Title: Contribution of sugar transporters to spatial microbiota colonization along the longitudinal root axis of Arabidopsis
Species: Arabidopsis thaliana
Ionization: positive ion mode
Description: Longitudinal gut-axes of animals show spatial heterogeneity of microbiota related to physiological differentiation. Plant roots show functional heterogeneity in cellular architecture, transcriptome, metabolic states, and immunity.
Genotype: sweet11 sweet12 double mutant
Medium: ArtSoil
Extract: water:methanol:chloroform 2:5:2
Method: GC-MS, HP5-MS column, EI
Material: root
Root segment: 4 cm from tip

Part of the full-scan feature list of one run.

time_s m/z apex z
667 111.1 1.8e4 1
675 232.1 2.0e5 1
675 73.1 9.3e4 1
675 218.1 3.8e4 1
675 100.0 3.0e4 1
676 156.1 2.5e5 1
676 258.1 3.0e4 1
676 230.1 2.2e4 1
680 174.1 8.5e4 1
680 304.1 2.7e4 1
683 173.1 5.7e4 1
683 73.1 5.0e4 1
683 155.1 4.0e4 1
683 97.1 3.8e4 1
683 117.0 2.8e4 1
683 229.1 1.9e4 1
683 159.1 1.9e4 1
683 245.1 1.8e4 1
684 231.1 1.8e4 1
684 314.1 1.7e4 1
688 73.1 7.4e4 1
688 263.2 4.7e5 1
688 278.2 7.8e4 1
691 239.0 2.3e4 1
697 221.1 9.0e4 1
697 73.1 4.6e4 -
697 207.0 3.1e4 1
698 295.1 2.4e4 1
707 383.2 2.4e4 1
707 363.1 2.3e4 1
708 148.1 2.0e5 1
708 174.1 9.1e4 1
722 156.1 1.8e4 -
722 342.1 4.0e4 1
722 73.1 3.5e4 -
722 239.0 2.8e4 1
731 73.1 3.6e4 -
731 246.1 9.2e4 1
731 128.1 1.8e4 -
737 218.1 1.8e4 1
737 96.1 1.8e4 -
750 355.1 1.6e5 1
750 73.1 8.1e4 1
750 221.1 5.6e4 1
750 281.0 5.1e4 1
750 401.0 3.8e4 1
760 73.1 4.2e4 -
760 116.1 2.5e4 -
760 231.1 2.4e4 1
775 277.2 2.6e4 1
782 204.1 3.3e4 1
782 217.1 3.3e4 1
785 221.1 7.1e4 1
785 73.1 4.3e4 1
785 295.1 3.1e4 1
785 207.0 3.1e4 1
785 281.0 1.8e4 -
795 227.1 2.2e4 1
795 147.1 1.8e5 1
795 73.1 1.5e5 1
795 205.1 1.1e5 1
795 103.0 7.7e4 1
795 307.1 6.7e4 1
795 218.1 5.9e4 -
795 189.0 4.4e4 1
795 117.0 3.0e4 1
795 203.1 2.8e4 -
795 219.1 2.3e4 1
795 191.1 1.9e4 1
795 133.0 1.9e4 -
795 277.1 1.9e4 1
796 217.1 2.2e5 -
796 319.2 9.7e4 1
796 129.0 5.2e4 -
796 204.1 4.0e4 -
796 155.0 3.7e4 -
796 128.0 2.1e4 -
796 186.1 3.5e4 1
806 117.0 2.1e4 1
811 217.1 1.9e4 -
812 299.0 2.0e4 1
812 357.1 1.8e4 1
814 156.1 1.5e5 1
814 155.1 8.2e4 -
814 245.1 4.7e4 1
814 203.1 2.0e4 -
814 73.1 9.2e4 1
814 217.1 1.6e5 1
814 232.1 1.9e4 1
833 429.1 1.2e5 1
833 73.1 8.9e4 1
833 355.1 6.6e4 1
833 221.1 5.9e4 -
833 341.0 4.4e4 1
833 281.0 3.3e4 1
833 207.0 2.7e4 1
834 401.0 2.0e4 1
841 273.1 5.3e4 1
841 73.0 3.4e4 -
845 285.2 3.7e4 1
